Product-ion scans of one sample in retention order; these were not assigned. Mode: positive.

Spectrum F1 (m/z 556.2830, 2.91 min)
[131.084, 26]|[159.080, 186]|
[175.015, 52]|[231.078, 41]|
[253.123, 28]|[357.068, 32]|
[371.227, 31]|[373.098, 52]|
[483.190, 108]|[539.254, 999]|
[556.279, 126]

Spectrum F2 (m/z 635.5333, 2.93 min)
[59.063, 132]|[337.201, 41]|
[337.217, 12]|[353.201, 24]|
[355.215, 325]|[515.331, 10]|
[553.258, 85]|[572.500, 13]|
[575.369, 13]|[575.420, 23]|
[617.428, 11]|[618.426, 18]|
[635.531, 999]

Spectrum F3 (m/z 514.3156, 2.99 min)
[83.087, 23]|[100.113, 141]|
[119.087, 71]|[125.098, 9]|
[245.223, 13]|[281.141, 14]|
[303.122, 48]|[415.209, 129]|
[426.261, 6]|[479.399, 36]|
[497.420, 12]|[514.314, 999]

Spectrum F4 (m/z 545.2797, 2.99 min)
[165.031, 33]|[183.042, 125]|
[229.002, 307]|[361.094, 20]|
[379.104, 120]|[435.168, 999]|
[545.278, 396]

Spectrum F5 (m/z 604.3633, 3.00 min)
[74.099, 330]|[88.116, 20]|
[100.112, 28]|[119.085, 11]|
[229.001, 27]|[237.164, 22]|
[379.110, 20]|[397.198, 14]|
[411.191, 21]|[435.163, 33]|
[435.180, 62]|[436.175, 44]|
[531.276, 180]|[544.366, 86]|
[544.395, 25]|[545.274, 25]|
[559.304, 17]|[587.297, 17]|
[587.328, 276]|[587.350, 68]|
[604.360, 999]

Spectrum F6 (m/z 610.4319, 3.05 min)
[100.111, 83]|[151.075, 407]|
[167.070, 90]|[175.072, 46]|
[279.233, 89]|[281.270, 65]|
[363.170, 92]|[417.371, 999]|
[419.233, 47]|[433.346, 48]|
[433.363, 53]|[434.368, 469]|
[441.368, 80]|[482.377, 216]|
[547.462, 57]|[557.383, 303]|
[557.451, 83]|[575.467, 166]|
[575.492, 208]|[593.365, 427]|
[593.427, 52]|[593.479, 358]

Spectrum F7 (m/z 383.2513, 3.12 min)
[323.226, 999]|[383.254, 324]

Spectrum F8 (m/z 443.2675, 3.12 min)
[309.211, 302]|[323.226, 999]|
[341.238, 24]|[383.248, 229]|
[443.264, 366]

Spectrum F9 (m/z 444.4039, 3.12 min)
[100.113, 216]|[309.210, 75]|
[310.214, 229]|[323.226, 302]|
[324.229, 999]|[384.251, 172]|
[384.285, 40]|[399.248, 26]|
[409.379, 22]|[427.303, 23]|
[444.404, 127]

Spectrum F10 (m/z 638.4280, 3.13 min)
[59.063, 142]|[184.073, 11]|
[363.172, 19]|[419.217, 10]|
[470.120, 8]|[475.300, 11]|
[526.180, 22]|[553.245, 26]|
[557.466, 9]|[581.245, 12]|
[582.250, 41]|[585.486, 9]|
[593.327, 7]|[593.358, 32]|
[593.378, 14]|[621.269, 7]|
[621.315, 50]|[621.365, 10]|
[638.422, 999]

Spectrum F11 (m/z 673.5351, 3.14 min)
[329.244, 999]|[367.282, 174]|
[389.263, 53]|[613.504, 54]|
[673.533, 644]

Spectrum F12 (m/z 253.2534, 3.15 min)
[57.071, 190]|[81.073, 57]|
[85.103, 87]|[124.040, 210]|
[127.067, 142]|[127.091, 283]|
[151.089, 154]|[165.066, 81]|
[168.120, 326]|[169.113, 122]|
[178.068, 335]|[194.081, 656]|
[197.116, 264]|[210.163, 182]|
[211.112, 91]|[211.161, 91]|
[235.130, 193]|[235.988, 193]|
[236.004, 289]|[236.170, 938]|
[253.251, 999]

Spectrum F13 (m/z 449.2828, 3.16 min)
[59.063, 142]|[104.994, 92]|
[243.005, 25]|[243.023, 62]|
[259.249, 23]|[315.231, 157]|
[367.282, 999]|[389.228, 43]|
[389.262, 311]|[414.323, 22]|
[449.287, 538]

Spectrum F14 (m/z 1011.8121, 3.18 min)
[309.209, 40]|[383.246, 21]|
[635.492, 27]|[653.497, 17]|
[667.516, 736]|[727.539, 103]|
[1011.810, 999]

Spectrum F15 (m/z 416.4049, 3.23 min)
[83.087, 26]|[85.102, 24]|
[88.114, 97]|[95.086, 29]|
[100.112, 54]|[119.086, 31]|
[121.101, 25]|[135.117, 34]|
[149.132, 33]|[163.147, 27]|
[241.216, 25]|[245.225, 60]|
[263.237, 102]|[281.248, 349]|
[283.264, 25]|[299.164, 29]|
[299.259, 147]|[345.349, 120]|
[363.362, 321]|[381.373, 999]|
[399.252, 117]|[399.347, 235]

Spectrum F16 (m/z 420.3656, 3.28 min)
[89.062, 194]|[129.020, 133]|
[133.082, 107]|[139.002, 81]|
[177.112, 143]|[185.078, 264]|
[213.071, 86]|[217.033, 72]|
[259.148, 126]|[273.100, 153]|
[310.964, 69]|[313.009, 190]|
[325.041, 471]|[329.158, 160]|
[338.203, 99]|[355.089, 92]|
[361.242, 74]|[379.232, 76]|
[385.348, 77]|[403.234, 495]|
[403.335, 79]|[420.370, 999]

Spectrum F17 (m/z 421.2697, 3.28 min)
[81.070, 17]|[85.100, 23]|
[112.999, 261]|[143.155, 29]|
[169.026, 813]|[198.963, 79]|
[208.149, 18]|[253.249, 19]|
[254.157, 20]|[256.959, 33]|
[257.000, 74]|[275.016, 27]|
[300.998, 74]|[313.998, 47]|
[326.038, 22]|[338.201, 49]|
[338.970, 45]|[421.270, 999]

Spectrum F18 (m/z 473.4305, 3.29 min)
[59.063, 217]|[74.100, 37]|
[88.077, 463]|[88.114, 708]|
[100.111, 92]|[353.231, 98]|
[413.250, 150]|[413.270, 501]|
[414.281, 124]|[438.392, 73]|
[473.430, 999]

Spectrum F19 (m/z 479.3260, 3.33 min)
[59.063, 395]|[70.072, 17]|
[88.076, 141]|[88.113, 681]|
[89.081, 52]|[89.116, 175]|
[394.250, 16]|[451.196, 18]|
[461.402, 99]|[479.327, 999]

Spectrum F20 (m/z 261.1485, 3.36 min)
[54.987, 52]|[98.977, 999]|
[99.014, 88]|[99.978, 321]|
[138.969, 21]|[140.000, 498]|
[141.005, 245]|[158.998, 268]|
[159.035, 312]|[159.994, 112]|
[160.018, 45]|[160.037, 344]|
[201.026, 188]|[201.062, 301]|
[244.137, 166]

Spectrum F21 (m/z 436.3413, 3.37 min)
[57.073, 16]|[71.086, 16]|
[113.134, 24]|[121.029, 18]|
[149.023, 599]|[167.036, 104]|
[261.146, 44]|[279.150, 16]|
[279.164, 104]|[316.051, 14]|
[353.191, 29]|[391.285, 619]|
[401.218, 16]|[436.343, 999]

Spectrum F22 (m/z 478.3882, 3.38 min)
[88.077, 259]|[88.114, 999]|
[478.385, 974]

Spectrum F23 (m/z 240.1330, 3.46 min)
[85.042, 206]|[88.114, 40]|
[105.032, 17]|[114.030, 53]|
[127.086, 359]|[149.023, 93]|
[156.077, 11]|[157.975, 32]|
[177.056, 45]|[180.985, 51]|
[181.014, 57]|[181.091, 11]|
[181.140, 45]|[195.127, 106]|
[198.084, 36]|[198.110, 36]|
[198.131, 89]|[198.157, 47]|
[223.120, 44]|[223.155, 38]|
[240.135, 999]

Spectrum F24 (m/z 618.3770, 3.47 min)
[88.078, 25]|[88.114, 190]|
[119.085, 12]|[133.065, 8]|
[235.145, 7]|[263.136, 12]|
[397.196, 32]|[506.210, 10]|
[531.282, 110]|[559.183, 8]|
[577.198, 8]|[601.537, 6]|
[618.372, 999]

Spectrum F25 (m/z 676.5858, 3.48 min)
[83.087, 13]|[100.112, 157]|
[101.115, 8]|[279.226, 20]|
[279.234, 9]|[378.335, 24]|
[498.145, 12]|[559.459, 36]|
[559.491, 7]|[577.502, 13]|
[591.375, 7]|[616.177, 265]|
[616.422, 24]|[616.450, 51]|
[640.444, 11]|[676.586, 999]

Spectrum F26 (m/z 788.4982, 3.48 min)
[59.065, 386]|[184.073, 999]|
[728.389, 307]

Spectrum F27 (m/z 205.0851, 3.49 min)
[78.987, 499]|[84.997, 377]|
[103.009, 389]|[118.086, 888]|
[128.959, 870]|[145.052, 999]|
[145.059, 184]|[146.931, 186]|
[163.059, 98]|[169.967, 200]|
[187.120, 314]

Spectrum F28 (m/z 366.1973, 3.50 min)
[84.082, 36]|[88.079, 25]|
[88.113, 316]|[100.113, 25]|
[139.019, 34]|[181.057, 54]|
[201.042, 60]|[201.052, 30]|
[210.134, 22]|[223.109, 185]|
[265.142, 31]|[265.210, 49]|
[279.092, 999]|[279.179, 73]|
[282.169, 98]|[283.180, 40]|
[296.920, 26]|[331.236, 41]|
[348.208, 28]|[348.286, 23]|
[349.292, 51]|[366.193, 147]

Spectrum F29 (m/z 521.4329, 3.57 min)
[59.064, 259]|[88.111, 27]|
[100.113, 77]|[279.233, 48]|
[377.204, 299]|[391.349, 114]|
[422.245, 119]|[427.364, 999]|
[445.362, 396]|[461.239, 93]|
[461.279, 31]|[468.385, 281]|
[485.393, 64]|[503.407, 97]|
[504.301, 389]

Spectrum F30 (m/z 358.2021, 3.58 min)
[100.115, 28]|[152.064, 85]|
[165.067, 39]|[167.078, 22]|
[196.916, 24]|[205.086, 66]|
[229.042, 95]|[247.065, 20]|
[256.168, 21]|[256.964, 300]|
[298.313, 122]|[313.139, 46]|
[323.257, 54]|[341.092, 999]|
[358.201, 228]

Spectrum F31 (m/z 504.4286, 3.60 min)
[88.113, 37]|[114.091, 37]|
[133.062, 68]|[165.089, 103]|
[175.089, 23]|[187.146, 45]|
[205.122, 31]|[323.223, 23]|
[324.224, 51]|[337.209, 64]|
[353.205, 65]|[421.232, 27]|
[428.364, 999]|[446.374, 439]|
[469.318, 38]|[469.347, 28]|
[504.428, 286]

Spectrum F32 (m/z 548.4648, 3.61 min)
[88.112, 22]|[100.112, 106]|
[102.131, 117]|[119.087, 219]|
[133.062, 31]|[159.112, 77]|
[167.108, 30]|[237.175, 47]|
[251.202, 194]|[263.129, 106]|
[279.233, 344]|[397.203, 173]|
[419.329, 63]|[428.375, 32]|
[489.260, 68]|[495.441, 239]|
[513.425, 156]|[530.508, 35]|
[531.272, 999]|[531.315, 159]|
[531.417, 61]|[531.441, 755]

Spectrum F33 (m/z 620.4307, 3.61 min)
[100.110, 258]|[184.073, 72]|
[185.082, 41]|[525.219, 330]|
[537.252, 281]|[555.273, 322]|
[560.356, 180]|[575.466, 109]|
[579.371, 73]|[602.520, 149]|
[620.423, 999]

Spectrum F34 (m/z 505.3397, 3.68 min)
[59.063, 192]|[115.089, 21]|
[115.121, 8]|[119.087, 13]|
[133.062, 24]|[133.087, 9]|
[134.065, 15]|[187.150, 13]|
[188.152, 12]|[325.233, 11]|
[338.224, 36]|[341.019, 14]|
[347.266, 18]|[372.201, 7]|
[400.957, 16]|[422.204, 28]|
[446.372, 25]|[447.365, 48]|
[469.398, 8]|[487.407, 17]|
[488.282, 39]|[505.339, 999]

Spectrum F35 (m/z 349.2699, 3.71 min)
[59.063, 22]|[88.115, 62]|
[98.989, 19]|[135.120, 44]|
[207.145, 122]|[220.101, 14]|
[224.141, 28]|[253.998, 30]|
[254.902, 15]|[265.174, 31]|
[266.162, 92]|[266.220, 46]|
[272.983, 31]|[289.035, 32]|
[295.899, 65]|[296.905, 65]|
[304.984, 49]|[307.212, 33]|
[314.932, 133]|[331.945, 137]|
[332.014, 68]|[349.267, 999]

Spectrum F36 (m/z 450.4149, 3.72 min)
[59.063, 999]|[60.064, 114]|
[60.083, 77]|[89.065, 58]|
[100.114, 42]|[127.090, 43]|
[133.086, 44]|[149.022, 47]|
[151.096, 111]|[321.185, 41]|
[341.048, 149]|[347.315, 649]|
[351.185, 65]|[367.164, 59]|
[367.194, 29]|[391.283, 91]|
[408.276, 62]|[415.358, 242]|
[433.160, 96]|[433.378, 378]|
[450.419, 222]

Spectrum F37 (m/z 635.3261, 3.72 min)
[59.065, 23]|[163.111, 16]|
[219.171, 67]|[223.047, 19]|
[241.192, 11]|[243.171, 11]|
[271.206, 17]|[279.109, 12]|
[289.073, 8]|[361.098, 42]|
[411.067, 33]|[467.126, 18]|
[467.140, 109]|[523.197, 163]|
[575.329, 23]|[579.258, 196]|
[579.311, 23]|[618.153, 18]|
[633.274, 18]|[635.320, 999]

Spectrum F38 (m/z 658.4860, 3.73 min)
[100.112, 89]|[133.061, 20]|
[133.086, 30]|[147.121, 5]|
[177.088, 240]|[309.156, 8]|
[319.195, 8]|[320.198, 16]|
[459.258, 37]|[559.304, 41]|
[559.332, 31]|[598.419, 197]|
[598.441, 123]|[622.440, 76]|
[623.444, 44]|[641.350, 22]|
[658.482, 999]

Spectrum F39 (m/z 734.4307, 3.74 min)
[100.113, 58]|[184.072, 74]|
[219.173, 31]|[391.310, 13]|
[467.151, 21]|[523.196, 22]|
[557.158, 11]|[579.263, 15]|
[616.172, 502]|[635.297, 86]|
[635.328, 169]|[638.162, 26]|
[649.327, 16]|[674.240, 90]|
[674.309, 25]|[674.354, 17]|
[717.383, 17]|[734.432, 999]

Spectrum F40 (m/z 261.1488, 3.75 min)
[54.987, 94]|[98.976, 999]|
[99.979, 310]|[139.007, 23]|
[140.002, 563]|[141.003, 516]|
[141.039, 93]|[158.992, 254]|
[159.005, 49]|[159.032, 74]|
[159.039, 111]|[160.004, 99]|
[160.034, 415]|[200.064, 111]|
[201.024, 69]|[201.062, 305]|
[220.051, 116]|[226.146, 118]

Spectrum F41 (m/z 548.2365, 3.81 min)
[100.114, 21]|[117.037, 60]|
[119.085, 29]|[133.013, 33]|
[159.084, 109]|[175.062, 71]|
[175.074, 40]|[191.056, 77]|
[207.025, 43]|[217.125, 999]|
[233.099, 22]|[266.999, 88]|
[291.144, 370]|[355.071, 132]|
[365.173, 36]|[495.419, 62]|
[513.417, 31]|[531.210, 185]|
[531.275, 64]|[531.442, 146]|
[548.237, 603]

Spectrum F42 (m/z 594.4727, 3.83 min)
[83.086, 22]|[100.113, 146]|
[151.145, 25]|[209.154, 41]|
[219.210, 21]|[263.243, 25]|
[277.216, 23]|[279.231, 305]|
[405.370, 25]|[457.027, 22]|
[459.030, 30]|[477.394, 34]|
[487.055, 52]|[513.471, 32]|
[523.452, 44]|[534.352, 28]|
[541.453, 98]|[559.470, 530]|
[577.271, 21]|[577.391, 21]|
[577.484, 399]|[594.470, 999]

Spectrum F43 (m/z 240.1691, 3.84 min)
[84.079, 45]|[85.041, 413]|
[98.980, 32]|[106.038, 49]|
[114.027, 47]|[127.087, 999]|
[139.095, 37]|[149.025, 39]|
[153.104, 76]|[155.117, 55]|
[157.093, 33]|[164.081, 32]|
[180.978, 83]|[181.096, 71]|
[195.118, 89]|[197.093, 37]|
[198.085, 100]|[198.157, 74]|
[222.159, 53]|[222.170, 55]|
[223.114, 71]|[240.168, 477]

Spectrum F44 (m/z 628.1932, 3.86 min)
[207.034, 46]|[223.063, 228]|
[241.074, 29]|[266.998, 169]|
[281.051, 172]|[297.083, 53]|
[341.018, 168]|[355.070, 794]|
[371.100, 999]|[429.088, 145]|
[445.118, 237]|[593.162, 73]|
[611.159, 35]|[611.322, 24]|
[628.196, 659]

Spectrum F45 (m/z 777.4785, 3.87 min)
[163.111, 147]|[179.109, 255]|
[217.158, 121]|[219.174, 999]|
[468.209, 195]|[524.257, 160]|
[524.278, 749]|[592.268, 234]|
[592.367, 136]|[616.170, 266]|
[617.181, 150]|[618.185, 197]|
[630.322, 163]|[648.331, 999]|
[673.409, 149]|[686.366, 114]|
[686.391, 179]|[695.378, 110]|
[704.390, 761]|[717.346, 233]|
[717.394, 253]|[717.427, 145]

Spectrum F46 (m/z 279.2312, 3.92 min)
[54.989, 23]|[81.070, 24]|
[88.114, 98]|[98.976, 999]|
[121.027, 40]|[149.023, 717]|
[158.996, 506]|[159.033, 673]|
[167.036, 24]|[171.037, 23]|
[173.053, 68]|[177.045, 38]|
[196.110, 24]|[196.918, 24]|
[201.046, 586]|[205.089, 84]|
[219.014, 80]|[219.052, 238]|
[219.090, 133]|[220.141, 29]|
[279.231, 183]

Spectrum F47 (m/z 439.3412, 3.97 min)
[85.066, 50]|[88.109, 76]|
[100.115, 162]|[161.138, 103]|
[212.978, 118]|[214.956, 515]|
[239.146, 209]|[240.143, 42]|
[240.155, 126]|[245.232, 127]|
[258.981, 43]|[263.236, 394]|
[281.241, 45]|[281.263, 181]|
[299.260, 93]|[333.323, 419]|
[351.330, 532]|[352.229, 203]|
[379.325, 53]|[394.280, 54]|
[398.306, 54]|[439.345, 999]

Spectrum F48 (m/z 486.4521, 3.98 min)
[83.086, 20]|[88.114, 781]|
[100.113, 970]|[231.153, 34]|
[399.256, 266]|[426.359, 412]|
[451.396, 377]|[469.377, 192]|
[486.452, 999]

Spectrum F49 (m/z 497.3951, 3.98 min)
[59.064, 240]|[100.111, 33]|
[184.074, 107]|[283.178, 89]|
[497.392, 999]

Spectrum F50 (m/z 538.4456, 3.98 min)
[59.061, 6]|[83.087, 16]|
[88.115, 25]|[100.113, 197]|
[133.065, 19]|[184.080, 22]|
[212.160, 21]|[223.055, 21]|
[281.052, 54]|[283.051, 42]|
[386.298, 131]|[403.296, 29]|
[485.431, 36]|[521.114, 8]|
[521.424, 37]|[521.466, 8]|
[538.439, 999]

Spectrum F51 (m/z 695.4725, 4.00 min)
[59.062, 59]|[219.174, 659]|
[269.089, 35]|[460.271, 46]|
[580.537, 999]|[622.380, 27]|
[633.283, 27]|[635.375, 41]|
[635.441, 27]|[635.469, 27]|
[678.413, 42]|[678.437, 56]|
[678.459, 89]|[695.466, 361]

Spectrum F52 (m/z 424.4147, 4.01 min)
[83.087, 128]|[89.058, 89]|
[100.114, 941]|[127.080, 45]|
[133.085, 159]|[180.176, 36]|
[208.168, 329]|[236.101, 62]|
[239.148, 707]|[323.228, 193]|
[325.286, 999]|[337.190, 123]|
[341.209, 50]|[382.287, 26]|
[406.387, 54]|[407.334, 271]|
[407.392, 108]

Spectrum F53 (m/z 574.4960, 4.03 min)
[161.133, 37]|[163.148, 21]|
[213.185, 28]|[241.216, 21]|
[277.213, 21]|[279.229, 43]|
[283.260, 30]|[297.278, 40]|
[307.292, 28]|[381.372, 24]|
[401.417, 76]|[419.422, 335]|
[437.434, 580]|[465.429, 342]|
[473.371, 34]|[521.447, 120]|
[529.273, 24]|[539.458, 289]|
[557.462, 999]

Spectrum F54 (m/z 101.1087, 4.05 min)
[54.044, 17]|[55.057, 126]|
[56.062, 178]|[59.064, 312]|
[60.048, 12]|[83.086, 8]|
[84.091, 228]|[101.111, 999]

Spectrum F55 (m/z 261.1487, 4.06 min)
[98.976, 999]|[99.011, 59]|
[99.978, 240]|[99.986, 59]|
[139.999, 314]|[140.013, 47]|
[141.009, 160]|[141.041, 47]|
[158.998, 50]|[159.033, 186]|
[160.032, 192]|[178.061, 39]|
[200.058, 83]|[200.934, 84]|
[201.025, 111]|[201.059, 139]|
[201.071, 28]|[219.093, 29]|
[219.127, 87]|[220.056, 146]|
[244.122, 154]|[261.146, 111]

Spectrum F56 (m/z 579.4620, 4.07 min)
[100.113, 7]|[101.111, 8]|
[266.177, 6]|[280.193, 9]|
[280.238, 6]|[308.233, 6]|
[391.319, 8]|[419.350, 16]|
[420.336, 12]|[420.363, 36]|
[447.397, 9]|[462.372, 19]|
[479.375, 44]|[480.374, 132]|
[515.495, 14]|[525.466, 22]|
[526.489, 8]|[543.466, 41]|
[544.483, 35]|[561.488, 52]|
[562.491, 167]|[579.461, 999]

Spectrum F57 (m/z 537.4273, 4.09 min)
[59.063, 219]|[281.051, 13]|
[282.047, 9]|[335.182, 19]|
[337.203, 68]|[391.292, 5]|
[477.323, 123]|[481.137, 17]|
[537.428, 999]

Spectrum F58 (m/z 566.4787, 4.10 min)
[88.113, 207]|[161.133, 23]|
[321.236, 21]|[369.351, 999]|
[419.350, 47]|[479.371, 186]|
[566.470, 892]

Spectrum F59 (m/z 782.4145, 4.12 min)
[88.109, 7]|[100.115, 7]|
[184.072, 162]|[660.183, 7]|
[704.275, 7]|[720.337, 7]|
[722.449, 19]|[723.469, 7]|
[723.507, 17]|[738.316, 14]|
[738.430, 10]|[782.409, 999]

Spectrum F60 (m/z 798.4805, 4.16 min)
[100.114, 25]|[113.133, 9]|
[119.085, 26]|[149.024, 70]|
[167.034, 26]|[184.073, 26]|
[261.146, 11]|[279.162, 26]|
[391.284, 378]|[431.227, 11]|
[699.358, 47]|[699.392, 11]|
[780.532, 24]|[780.556, 48]|
[795.933, 18]|[798.478, 999]

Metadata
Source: Homo sapiens
Study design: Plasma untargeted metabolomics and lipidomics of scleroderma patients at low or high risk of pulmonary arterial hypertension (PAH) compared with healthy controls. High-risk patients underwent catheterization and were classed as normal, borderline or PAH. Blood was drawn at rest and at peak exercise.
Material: plasma
Method: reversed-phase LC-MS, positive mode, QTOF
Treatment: peak exercise
Clinical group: scleroderma with PAH
Study: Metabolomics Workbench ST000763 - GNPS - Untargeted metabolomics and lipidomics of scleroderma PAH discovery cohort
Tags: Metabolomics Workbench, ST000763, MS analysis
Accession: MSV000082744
